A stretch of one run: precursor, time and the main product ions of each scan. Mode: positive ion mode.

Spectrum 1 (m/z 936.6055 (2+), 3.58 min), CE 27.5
strong (>30%): 133.0856 309.2787
medium (5-30%): 177.1132 576.3436 644.9497 726.9469 794.6439 1136.5779 1628.8785 1775.2717

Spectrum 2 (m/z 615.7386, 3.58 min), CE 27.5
strong (>30%): 557.1658
medium (5-30%): 61.9068 91.9499
weak (<5%): 89.0600 309.2793 498.1460 543.1576

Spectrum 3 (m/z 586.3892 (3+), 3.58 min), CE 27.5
strong (>30%): 227.6033 244.6667 280.0989 459.2538 469.5103 488.1537 518.3220 527.2563 765.2427 1710.6022

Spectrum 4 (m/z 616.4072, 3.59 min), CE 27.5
strong (>30%): 557.1656
weak (<5%): 61.9071 557.0776

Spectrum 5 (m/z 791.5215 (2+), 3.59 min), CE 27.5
strong (>30%): 133.0860 283.2643 406.2578 445.8196 446.6040 771.9476 1226.8949 1438.2402
medium (5-30%): 244.4978 270.2389

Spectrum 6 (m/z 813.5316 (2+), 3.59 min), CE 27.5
strong (>30%): 133.0860 283.2643 302.6249 320.1735 857.9229 1288.3508
medium (5-30%): 116.0380 133.6110 172.7515 245.9056

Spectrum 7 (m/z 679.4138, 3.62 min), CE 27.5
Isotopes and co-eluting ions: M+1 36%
strong (>30%): 91.9517 679.4208
medium (5-30%): 60.0591 127.0875 197.0033 619.1855

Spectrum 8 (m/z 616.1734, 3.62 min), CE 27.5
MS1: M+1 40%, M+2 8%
strong (>30%): 616.1789
medium (5-30%): 557.1652
weak (<5%): 61.9068 91.9527 543.1491

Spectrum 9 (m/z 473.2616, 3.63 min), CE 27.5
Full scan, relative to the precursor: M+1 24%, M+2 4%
strong (>30%): 146.9824 473.2657
medium (5-30%): 91.9499 325.7042 327.2894
weak (<5%): 133.0145 197.2105 216.7980 222.1751 239.8367

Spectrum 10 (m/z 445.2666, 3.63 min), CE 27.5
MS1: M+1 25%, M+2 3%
strong (>30%): 445.2698
medium (5-30%): 91.9490 91.9538 146.9821 254.7640 299.8935 333.3651

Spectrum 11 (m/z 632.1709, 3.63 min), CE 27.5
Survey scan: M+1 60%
strong (>30%): 91.9527 572.1517 632.1772
medium (5-30%): 150.1859 182.8985 413.3344 421.3478 425.9049 443.5417 614.1660

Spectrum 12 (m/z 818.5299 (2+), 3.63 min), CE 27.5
strong (>30%): 133.0858 309.2802
medium (5-30%): 116.1297 131.1626 223.0745 545.5942 997.8486 1018.1036 1502.8833

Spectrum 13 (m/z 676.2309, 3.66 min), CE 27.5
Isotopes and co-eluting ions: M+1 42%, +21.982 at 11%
strong (>30%): 616.1788
medium (5-30%): 557.1650

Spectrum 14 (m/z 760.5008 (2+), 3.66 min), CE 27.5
strong (>30%): 133.0863 184.0741 309.2791
medium (5-30%): 113.0599 177.1131 283.1731 375.2016 507.4584 562.5654 1375.3090

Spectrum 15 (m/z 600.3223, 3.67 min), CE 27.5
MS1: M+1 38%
strong (>30%): 91.9531 104.1074 473.2664
medium (5-30%): 79.0160 91.9479 113.1485 146.9825 327.2908 521.0646

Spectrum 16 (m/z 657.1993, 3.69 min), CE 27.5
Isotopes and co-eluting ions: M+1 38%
strong (>30%): 616.1789
medium (5-30%): 557.1663

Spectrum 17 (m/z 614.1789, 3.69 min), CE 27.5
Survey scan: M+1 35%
strong (>30%): 555.1698 614.1834
medium (5-30%): 91.9518
weak (<5%): 110.0081 111.0760 566.6870

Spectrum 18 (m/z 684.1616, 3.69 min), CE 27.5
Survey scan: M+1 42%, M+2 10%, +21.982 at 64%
strong (>30%): 91.9509 521.1428 594.1717 656.1683
medium (5-30%): 52.0756 91.9559 112.0983 449.7318 506.4433

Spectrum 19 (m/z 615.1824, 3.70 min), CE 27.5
strong (>30%): 91.9528 615.1859
medium (5-30%): 75.0982 94.9233 402.1974 556.1761

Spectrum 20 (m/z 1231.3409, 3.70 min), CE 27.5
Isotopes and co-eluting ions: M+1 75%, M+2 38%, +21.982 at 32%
strong (>30%): 91.9535 615.1696
medium (5-30%): 183.0001 377.1261 498.1490 571.1826 722.9291 765.5450 863.3528 1171.6810

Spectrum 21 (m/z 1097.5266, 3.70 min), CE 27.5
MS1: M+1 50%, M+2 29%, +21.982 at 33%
strong (>30%): 91.9512 616.1777
medium (5-30%): 77.0685 104.1072 130.1553 243.2912 548.9678 741.1715

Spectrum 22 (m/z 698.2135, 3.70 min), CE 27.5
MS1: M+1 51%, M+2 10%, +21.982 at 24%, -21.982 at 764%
strong (>30%): 521.1418 594.1669
medium (5-30%): 91.9513 130.9129 356.9789 498.1526 514.3411 593.1726 612.1808 656.1653

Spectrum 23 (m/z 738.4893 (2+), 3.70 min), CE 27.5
strong (>30%): 133.0864 184.0741 309.2800
medium (5-30%): 238.7837 265.2236 414.2174 803.6436 833.6765 986.1722 1147.0385

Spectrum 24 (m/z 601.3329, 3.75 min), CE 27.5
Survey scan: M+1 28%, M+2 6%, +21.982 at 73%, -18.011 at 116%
strong (>30%): 91.9538 184.0748 341.3070
medium (5-30%): 63.0660 118.9227 130.8979 182.8049 289.1508

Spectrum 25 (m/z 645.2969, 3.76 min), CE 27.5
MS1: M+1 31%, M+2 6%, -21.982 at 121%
strong (>30%): 286.9913 465.2371
medium (5-30%): 91.9525 465.3015 645.2994
weak (<5%): 418.6645 559.1980

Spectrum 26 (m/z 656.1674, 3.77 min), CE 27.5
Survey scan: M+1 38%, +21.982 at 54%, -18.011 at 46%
strong (>30%): 91.9532 521.1420 572.4473 615.1846
medium (5-30%): 499.1715

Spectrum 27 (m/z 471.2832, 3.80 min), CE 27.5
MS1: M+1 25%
strong (>30%): 91.9524 301.1954 471.2851
medium (5-30%): 102.9643 151.1190

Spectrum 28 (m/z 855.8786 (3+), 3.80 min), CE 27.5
strong (>30%): 311.2953 976.3142 1363.4900 1776.6608
medium (5-30%): 243.1226 303.8330 351.3155 369.4321 381.5309 393.3931

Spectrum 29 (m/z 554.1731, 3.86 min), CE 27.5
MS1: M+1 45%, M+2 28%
strong (>30%): 91.9519 104.1075 161.8979 184.0737 190.2028 440.7886

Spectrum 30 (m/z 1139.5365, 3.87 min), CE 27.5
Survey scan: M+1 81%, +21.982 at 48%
strong (>30%): 616.1785
medium (5-30%): 86.0966 146.9821
weak (<5%): 487.2821

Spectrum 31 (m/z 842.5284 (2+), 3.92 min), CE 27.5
strong (>30%): 158.6846 184.0740 226.1799 248.1006 259.2516 264.4280 291.0333 368.8484 420.6656 900.8926

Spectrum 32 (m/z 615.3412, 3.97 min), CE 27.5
strong (>30%): 91.9507 104.1072 301.1127 318.8066 340.8569 460.4699 463.8112 488.2861 489.2927 572.9949

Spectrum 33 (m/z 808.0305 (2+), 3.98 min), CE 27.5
strong (>30%): 126.8958 139.7742 184.0737 231.4655 244.9613 311.0783 421.4937 510.0282 1104.4572

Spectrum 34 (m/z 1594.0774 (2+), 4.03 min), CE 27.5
strong (>30%): 487.2810 546.3549 547.3578
medium (5-30%): 488.2842 1069.7206 1070.7241

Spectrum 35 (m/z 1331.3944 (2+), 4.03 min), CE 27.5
strong (>30%): 487.2810 546.3549
medium (5-30%): 488.2844 547.3575 1069.7192

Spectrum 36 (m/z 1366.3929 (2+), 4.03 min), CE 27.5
strong (>30%): 487.2812 546.3548 547.3575
medium (5-30%): 488.2846 1069.7169 1070.7256

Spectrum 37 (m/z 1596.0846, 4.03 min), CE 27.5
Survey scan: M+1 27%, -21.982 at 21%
strong (>30%): 487.2813 488.2842 489.2871 546.3549 547.3586 548.3611
medium (5-30%): 198.0898 490.2869 549.3629 1374.7197

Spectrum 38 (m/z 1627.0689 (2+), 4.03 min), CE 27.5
strong (>30%): 487.2808 546.3547
medium (5-30%): 488.2815 538.3901 547.3580 1069.7194 1070.7224

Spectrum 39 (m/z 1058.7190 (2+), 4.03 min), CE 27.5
strong (>30%): 184.0739 487.2824 524.3732
medium (5-30%): 158.1496 243.3222 251.6945 272.2061 280.6841

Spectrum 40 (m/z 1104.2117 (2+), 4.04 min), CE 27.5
strong (>30%): 487.2813 546.3546
medium (5-30%): 488.2845 547.3585 1069.7067

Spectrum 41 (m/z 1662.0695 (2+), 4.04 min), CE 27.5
strong (>30%): 487.2812 546.3539
medium (5-30%): 488.2852 538.3923 547.3594 1069.7181 1070.7228
weak (<5%): 890.1941

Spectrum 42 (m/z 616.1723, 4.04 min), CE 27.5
strong (>30%): 616.1784
medium (5-30%): 91.9531 557.1642
weak (<5%): 55.0268 117.8725 160.1949 240.8546 294.8960 362.2715 609.0272

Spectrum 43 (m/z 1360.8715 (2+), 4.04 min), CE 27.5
strong (>30%): 487.2814 546.3547
medium (5-30%): 488.2912 547.3604 1069.7142
weak (<5%): 730.1120 1640.9379

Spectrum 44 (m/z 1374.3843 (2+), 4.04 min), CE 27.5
strong (>30%): 487.2820 546.3539
medium (5-30%): 405.3348 488.2864 547.3629 1069.7175 1649.7129 1789.4635
weak (<5%): 306.3376 531.8694

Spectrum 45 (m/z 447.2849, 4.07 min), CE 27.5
strong (>30%): 91.9482 91.9548 125.0003 163.0159 305.8634
medium (5-30%): 52.9536 70.9629

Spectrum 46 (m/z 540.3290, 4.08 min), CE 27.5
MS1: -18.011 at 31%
strong (>30%): 89.0600 91.9494 184.0742
medium (5-30%): 62.0638 93.1029 133.0864 185.0772 323.1833 331.1756

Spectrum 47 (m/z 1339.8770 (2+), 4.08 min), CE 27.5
strong (>30%): 487.2836 546.3539 1688.8798
medium (5-30%): 184.0753 214.7003 229.8040 281.6561 854.5236 1032.5431 1464.0260

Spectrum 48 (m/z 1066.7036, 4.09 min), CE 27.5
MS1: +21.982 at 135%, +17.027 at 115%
strong (>30%): 104.1074
medium (5-30%): 91.9485 91.9548 96.8571 138.0171 452.0530 480.3031 732.7761 889.3035

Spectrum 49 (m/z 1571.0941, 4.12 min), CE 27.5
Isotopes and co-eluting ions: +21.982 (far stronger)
strong (>30%): 184.0741 303.8232 422.8709 487.2839 524.3759 537.4283 546.3553 717.3518 795.9175 875.9321

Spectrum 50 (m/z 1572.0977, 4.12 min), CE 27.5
strong (>30%): 184.0736 329.2694 487.2835 524.3730 546.3522 602.3763 809.9673 861.8586 1250.6865
medium (5-30%): 264.1126

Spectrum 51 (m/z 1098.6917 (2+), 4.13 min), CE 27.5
strong (>30%): 487.2845 546.3594 613.9844
medium (5-30%): 168.3094 196.0290 308.5963 325.8500 443.6846 807.1105

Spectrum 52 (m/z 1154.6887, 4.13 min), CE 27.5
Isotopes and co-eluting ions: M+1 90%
strong (>30%): 104.1073 487.2814 546.3538
medium (5-30%): 91.9491 91.9538 264.9280 482.2222 486.0702 594.6187 887.7697

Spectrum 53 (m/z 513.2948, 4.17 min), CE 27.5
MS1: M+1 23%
strong (>30%): 91.9505 146.9826 513.2948
medium (5-30%): 98.9529 177.9398 236.1543 303.9726

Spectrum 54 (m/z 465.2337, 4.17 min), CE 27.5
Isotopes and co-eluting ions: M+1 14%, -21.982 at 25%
strong (>30%): 465.2379
medium (5-30%): 91.9487 91.9548 140.9295 185.8569 197.1655 448.8748

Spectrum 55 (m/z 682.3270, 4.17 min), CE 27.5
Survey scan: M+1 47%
strong (>30%): 59.0238 91.9523 121.0392 315.2132 350.2719 443.3051

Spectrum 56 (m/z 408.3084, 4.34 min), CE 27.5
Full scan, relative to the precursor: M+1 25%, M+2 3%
strong (>30%): 75.0090 81.0189 91.9491 250.1774 266.1737 368.3974

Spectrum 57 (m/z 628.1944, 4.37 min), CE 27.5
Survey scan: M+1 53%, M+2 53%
strong (>30%): 91.9523 104.1077 501.2954
medium (5-30%): 64.0830 165.0561 171.9362 181.8231 184.0754 560.3712

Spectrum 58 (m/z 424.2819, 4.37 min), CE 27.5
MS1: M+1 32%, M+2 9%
strong (>30%): 91.9490 91.9542 145.1151 197.1628 202.9308 312.2426

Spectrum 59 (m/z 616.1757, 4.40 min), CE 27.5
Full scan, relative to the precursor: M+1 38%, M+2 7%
strong (>30%): 616.1777
medium (5-30%): 91.9525 113.1163 175.8556 177.9433 557.1580

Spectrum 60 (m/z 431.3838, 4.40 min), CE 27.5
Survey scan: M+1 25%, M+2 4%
strong (>30%): 91.9489 91.9538 200.0915 210.8089

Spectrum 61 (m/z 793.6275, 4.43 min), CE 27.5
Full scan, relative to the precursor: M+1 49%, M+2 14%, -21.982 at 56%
strong (>30%): 81.0187 221.1759 250.1785
medium (5-30%): 91.9486 91.9549 94.0269 136.0743 178.1215 266.1750 763.3240

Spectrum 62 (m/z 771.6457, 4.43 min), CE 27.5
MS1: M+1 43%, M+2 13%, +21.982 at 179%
strong (>30%): 75.0719 80.9678 89.0599 91.9494 184.0740 421.1910 424.8328

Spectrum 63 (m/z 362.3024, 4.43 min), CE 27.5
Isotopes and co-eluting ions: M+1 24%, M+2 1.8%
strong (>30%): 362.3037
weak (<5%): 53.0686 91.9500 116.0301 216.9824 264.2701 309.7610

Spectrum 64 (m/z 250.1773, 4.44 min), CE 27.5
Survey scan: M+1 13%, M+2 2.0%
strong (>30%): 250.1783
weak (<5%): 91.9524 138.8561

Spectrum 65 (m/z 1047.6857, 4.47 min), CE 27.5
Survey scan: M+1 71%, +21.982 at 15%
strong (>30%): 184.0738
medium (5-30%): 86.0966 91.9521
weak (<5%): 104.1072 731.7576

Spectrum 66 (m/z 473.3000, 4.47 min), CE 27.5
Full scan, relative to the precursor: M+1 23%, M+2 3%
strong (>30%): 91.9531 104.9602 354.4270 473.3012

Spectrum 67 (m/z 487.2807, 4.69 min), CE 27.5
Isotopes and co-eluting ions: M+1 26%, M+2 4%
strong (>30%): 146.9824 341.3052 487.2838
medium (5-30%): 55.0818 78.0137 91.9480 91.9535 142.0342 443.2522

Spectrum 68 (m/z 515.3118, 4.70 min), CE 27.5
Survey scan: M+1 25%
strong (>30%): 91.9487 91.9538 146.9821 369.3376 515.3116
medium (5-30%): 99.9521 121.8846

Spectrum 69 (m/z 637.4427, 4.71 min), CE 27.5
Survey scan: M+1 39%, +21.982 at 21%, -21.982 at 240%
strong (>30%): 359.2178
medium (5-30%): 91.9485 91.9543 361.2350 637.4397
weak (<5%): 464.8004

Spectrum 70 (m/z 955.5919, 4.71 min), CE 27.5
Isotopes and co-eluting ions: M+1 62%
strong (>30%): 955.5955
medium (5-30%): 89.0601 91.9486 207.1684 208.1371 309.2816 398.2181 552.5334 828.9478 921.2670

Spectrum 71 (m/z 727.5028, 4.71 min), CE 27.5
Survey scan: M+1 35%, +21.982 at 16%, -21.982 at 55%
strong (>30%): 466.2942
medium (5-30%): 64.8978 91.9494 91.9542 219.1432 219.1762 448.1711 448.2841 486.5624 509.3386

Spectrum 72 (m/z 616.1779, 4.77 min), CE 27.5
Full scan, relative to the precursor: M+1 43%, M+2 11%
strong (>30%): 91.9504 104.1073 337.2355 557.1603 616.1791
medium (5-30%): 62.9747 219.0019 338.2387

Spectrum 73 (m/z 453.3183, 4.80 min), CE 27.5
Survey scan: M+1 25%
strong (>30%): 453.3201
medium (5-30%): 80.9479 91.9489 91.9544 327.2265 401.2954
weak (<5%): 52.9266 147.0363

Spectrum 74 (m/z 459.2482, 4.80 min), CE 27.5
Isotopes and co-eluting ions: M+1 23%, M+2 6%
strong (>30%): 91.9508 102.8504 123.1066 136.9136 146.9822 161.1207 255.2083 275.2056 459.2485
medium (5-30%): 78.0796

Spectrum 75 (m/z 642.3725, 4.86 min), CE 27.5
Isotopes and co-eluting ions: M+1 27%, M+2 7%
strong (>30%): 104.1075 515.3127
medium (5-30%): 91.9528 146.9819 315.0385 375.7290 413.1763 484.7986 510.5982 606.8993

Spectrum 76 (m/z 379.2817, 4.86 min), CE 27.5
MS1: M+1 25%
strong (>30%): 379.2839
medium (5-30%): 51.0665 91.9533 127.8451 212.2354 283.8145

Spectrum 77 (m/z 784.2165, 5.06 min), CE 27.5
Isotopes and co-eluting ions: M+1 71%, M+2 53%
strong (>30%): 91.0581 91.9531 184.0741 232.9089 299.0626 355.0713 359.0290
medium (5-30%): 223.0639 285.0097 778.9326

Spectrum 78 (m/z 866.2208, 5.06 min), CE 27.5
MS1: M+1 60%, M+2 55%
strong (>30%): 89.0599 91.9524 184.0739 223.0645 285.0111 355.0715 359.0280 498.9520 822.4448 852.4481

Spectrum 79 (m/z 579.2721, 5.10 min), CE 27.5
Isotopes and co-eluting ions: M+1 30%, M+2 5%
strong (>30%): 164.9210
medium (5-30%): 91.9492 91.9546 104.1069 129.1048 133.9276 142.9390 184.0741 325.8217 361.2019

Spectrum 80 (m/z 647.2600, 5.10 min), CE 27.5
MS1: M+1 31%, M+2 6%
strong (>30%): 164.9210 232.9091
medium (5-30%): 91.9512 142.9392

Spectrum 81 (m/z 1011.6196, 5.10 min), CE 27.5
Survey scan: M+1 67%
strong (>30%): 91.9490 1011.6249
medium (5-30%): 89.0602 91.9552 95.9031 208.9405 356.4314 590.2355 916.6270 964.9821

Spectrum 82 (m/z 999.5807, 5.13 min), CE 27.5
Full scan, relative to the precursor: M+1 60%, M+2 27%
strong (>30%): 91.9478 91.9538 164.9214 262.8903
medium (5-30%): 142.9395 262.9126 280.8624

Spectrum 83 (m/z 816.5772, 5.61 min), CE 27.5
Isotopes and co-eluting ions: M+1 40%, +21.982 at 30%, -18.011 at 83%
strong (>30%): 184.0739
medium (5-30%): 86.0966 91.9497 309.2812 416.6565 439.6940
weak (<5%): 139.8521 152.0191

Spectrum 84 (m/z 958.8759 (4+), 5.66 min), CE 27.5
strong (>30%): 309.2798
medium (5-30%): 271.7924 310.2817 331.3269 349.6836 1591.7482

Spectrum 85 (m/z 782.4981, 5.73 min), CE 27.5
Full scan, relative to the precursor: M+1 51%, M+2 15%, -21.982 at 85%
strong (>30%): 184.0739 782.5005
medium (5-30%): 86.9446 91.9514
weak (<5%): 62.9831 86.9399 127.0185 389.2067

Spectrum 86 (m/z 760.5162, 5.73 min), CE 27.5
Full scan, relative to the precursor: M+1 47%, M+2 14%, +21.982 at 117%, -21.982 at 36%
strong (>30%): 148.0044
medium (5-30%): 184.0743 395.2600 502.2614
weak (<5%): 520.2718

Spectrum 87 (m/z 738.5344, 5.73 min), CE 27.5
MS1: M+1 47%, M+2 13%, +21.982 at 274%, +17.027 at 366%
strong (>30%): 91.9506 222.0515 289.2061 315.2890 406.0649 419.0189

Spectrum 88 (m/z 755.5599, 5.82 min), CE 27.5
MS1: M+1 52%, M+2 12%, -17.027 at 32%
strong (>30%): 52.7582 66.2426 68.6426 79.4362 89.0601 91.9498 170.6688 300.4701 300.5319

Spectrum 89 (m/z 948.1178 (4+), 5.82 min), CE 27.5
strong (>30%): 309.2788 1593.3961
medium (5-30%): 1141.2716 1593.7992 2181.2913 2377.3877 2592.8142

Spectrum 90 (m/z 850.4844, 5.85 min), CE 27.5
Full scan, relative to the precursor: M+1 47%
strong (>30%): 91.9494 782.4992
medium (5-30%): 115.9601 133.0855 321.2685 350.2639 359.3773

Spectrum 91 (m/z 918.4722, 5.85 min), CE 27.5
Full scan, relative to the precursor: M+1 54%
strong (>30%): 782.4974
medium (5-30%): 75.9209 89.0601 91.9513 172.8212 210.0482 252.8376 353.6938 469.2355 595.9393

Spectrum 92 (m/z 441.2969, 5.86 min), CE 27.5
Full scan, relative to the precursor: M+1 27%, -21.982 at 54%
strong (>30%): 441.2983
medium (5-30%): 70.2380 79.3072 80.8330 91.9495 96.6998 115.3408 122.0558 174.3887

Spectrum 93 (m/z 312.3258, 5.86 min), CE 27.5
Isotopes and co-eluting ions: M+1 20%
strong (>30%): 312.3270
weak (<5%): 91.9501 142.9336 277.8387

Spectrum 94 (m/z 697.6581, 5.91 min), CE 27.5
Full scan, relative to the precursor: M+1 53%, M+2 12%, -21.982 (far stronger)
strong (>30%): 360.3246
medium (5-30%): 91.9529 143.0525 150.9045 172.1736 183.9767 186.1671 242.1858 321.0867 420.1947

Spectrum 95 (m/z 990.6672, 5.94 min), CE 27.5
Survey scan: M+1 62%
strong (>30%): 91.9492 471.2028 583.3287
medium (5-30%): 69.0792 89.0600 219.1741 390.4351 492.5115 527.2640 563.2269

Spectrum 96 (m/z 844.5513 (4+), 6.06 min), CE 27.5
strong (>30%): 309.2795 661.4820 785.4761 844.5529
medium (5-30%): 435.5315 582.7692 967.4037 1090.2874 1683.2804 1730.1030

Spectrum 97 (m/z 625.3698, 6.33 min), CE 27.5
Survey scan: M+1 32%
strong (>30%): 91.9508 625.3727
medium (5-30%): 106.0344 269.1591 298.8710 598.2360

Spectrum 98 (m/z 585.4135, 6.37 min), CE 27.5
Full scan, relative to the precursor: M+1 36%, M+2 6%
strong (>30%): 585.4146
medium (5-30%): 91.9490 101.0608 371.9529

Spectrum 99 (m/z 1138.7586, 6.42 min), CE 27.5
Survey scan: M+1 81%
strong (>30%): 91.9494 563.2294 619.2844 675.3483 731.4119
medium (5-30%): 219.1763 411.9980 787.4633 843.5389 1015.2117

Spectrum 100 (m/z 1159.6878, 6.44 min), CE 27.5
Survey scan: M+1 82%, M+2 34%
strong (>30%): 91.9493 104.0887 230.8784 452.4756 836.1873 968.4652

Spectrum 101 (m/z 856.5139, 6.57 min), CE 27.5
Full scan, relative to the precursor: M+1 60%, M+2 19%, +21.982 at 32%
strong (>30%): 89.0598 91.9491 99.0774 238.8573 392.9042 753.5682
medium (5-30%): 184.0745 280.0025

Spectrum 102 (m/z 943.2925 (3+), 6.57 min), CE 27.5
strong (>30%): 309.2796
medium (5-30%): 235.1530 253.3139 359.9826 475.2163 500.9875 1320.9058

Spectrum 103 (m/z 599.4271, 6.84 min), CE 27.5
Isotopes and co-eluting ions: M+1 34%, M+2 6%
strong (>30%): 599.4296
medium (5-30%): 91.9517 143.0839 503.2615

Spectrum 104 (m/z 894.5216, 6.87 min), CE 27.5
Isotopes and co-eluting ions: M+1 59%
strong (>30%): 146.9828 643.4717
medium (5-30%): 86.0968 91.9490 101.1129 162.1208 254.7902 364.7446 767.4586 826.5297

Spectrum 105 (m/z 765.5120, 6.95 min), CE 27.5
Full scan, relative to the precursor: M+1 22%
strong (>30%): 91.9517 514.4599 638.4575
medium (5-30%): 66.0899 86.0966 106.8920 146.9825 245.1046 371.8914 466.0282

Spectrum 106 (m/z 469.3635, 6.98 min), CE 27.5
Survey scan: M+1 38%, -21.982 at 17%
strong (>30%): 91.9523 469.3654
medium (5-30%): 60.0447 129.8980 167.8139 204.2295

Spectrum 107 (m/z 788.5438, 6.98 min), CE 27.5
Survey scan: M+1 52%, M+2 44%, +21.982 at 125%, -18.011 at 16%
strong (>30%): 148.0043 184.0741
medium (5-30%): 91.9488 91.9533 447.9988 475.1866 502.2589 708.8328
weak (<5%): 192.2144

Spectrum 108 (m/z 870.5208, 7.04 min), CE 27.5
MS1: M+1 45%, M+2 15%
strong (>30%): 146.9823 619.4711
medium (5-30%): 86.0967 91.9497 91.9558 597.4909 743.4608 802.5349
weak (<5%): 89.0599

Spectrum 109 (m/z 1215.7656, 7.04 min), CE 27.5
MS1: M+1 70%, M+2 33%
strong (>30%): 1215.7714
medium (5-30%): 91.9486 91.9546 135.0866 703.4164 803.7006
weak (<5%): 228.9380 383.6978 385.8799 499.1174

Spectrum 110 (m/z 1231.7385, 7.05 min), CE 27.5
strong (>30%): 91.9487 1231.7413
medium (5-30%): 91.9546 212.7795

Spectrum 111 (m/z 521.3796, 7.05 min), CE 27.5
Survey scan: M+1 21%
strong (>30%): 91.9505 91.9556 127.1120 184.0748 355.2848 377.2685 521.3813
medium (5-30%): 179.9566 207.0254 349.3632

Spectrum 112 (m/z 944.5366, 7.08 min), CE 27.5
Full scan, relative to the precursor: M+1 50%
strong (>30%): 146.9823 693.4878
medium (5-30%): 77.0538 86.0967 91.9483 91.9541 817.4862 876.5432
weak (<5%): 228.9068

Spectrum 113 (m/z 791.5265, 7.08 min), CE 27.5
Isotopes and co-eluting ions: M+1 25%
strong (>30%): 540.4770 664.4691
medium (5-30%): 60.0526 86.0968 91.9536 146.9824 184.0740 723.5390
weak (<5%): 500.4882

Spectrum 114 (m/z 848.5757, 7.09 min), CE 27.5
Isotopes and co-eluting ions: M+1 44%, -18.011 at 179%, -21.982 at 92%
strong (>30%): 91.9507 184.0739 665.5154
medium (5-30%): 78.9246 118.1112 271.8000 791.4774

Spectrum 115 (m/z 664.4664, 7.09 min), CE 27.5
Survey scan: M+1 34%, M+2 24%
strong (>30%): 91.9497 146.9826 540.4769
medium (5-30%): 381.8546 425.8878 657.4266 664.4669

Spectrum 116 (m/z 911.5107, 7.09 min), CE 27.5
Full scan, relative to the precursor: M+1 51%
strong (>30%): 91.9519 643.4741
medium (5-30%): 71.9834 89.1094 164.0862 184.9830 288.1776 398.3047 471.2310 761.3389

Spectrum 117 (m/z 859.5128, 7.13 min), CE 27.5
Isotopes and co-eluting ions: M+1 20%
strong (>30%): 540.4772 664.4725
medium (5-30%): 86.0966 91.9529 146.9813 184.0745 671.9058 723.5331 759.1130

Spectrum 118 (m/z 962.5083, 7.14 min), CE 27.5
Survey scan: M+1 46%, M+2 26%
strong (>30%): 91.9533 643.4714 767.4506
medium (5-30%): 87.0439 138.9478 146.9824 319.9140 319.9544 761.5506

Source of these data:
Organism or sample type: Mus musculus
Acquired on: Thermo Q Exactive Orbitrap
Medium: control diet
Treatment: vehicle
Material: blood plasma
Run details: diet: ctrl
Project: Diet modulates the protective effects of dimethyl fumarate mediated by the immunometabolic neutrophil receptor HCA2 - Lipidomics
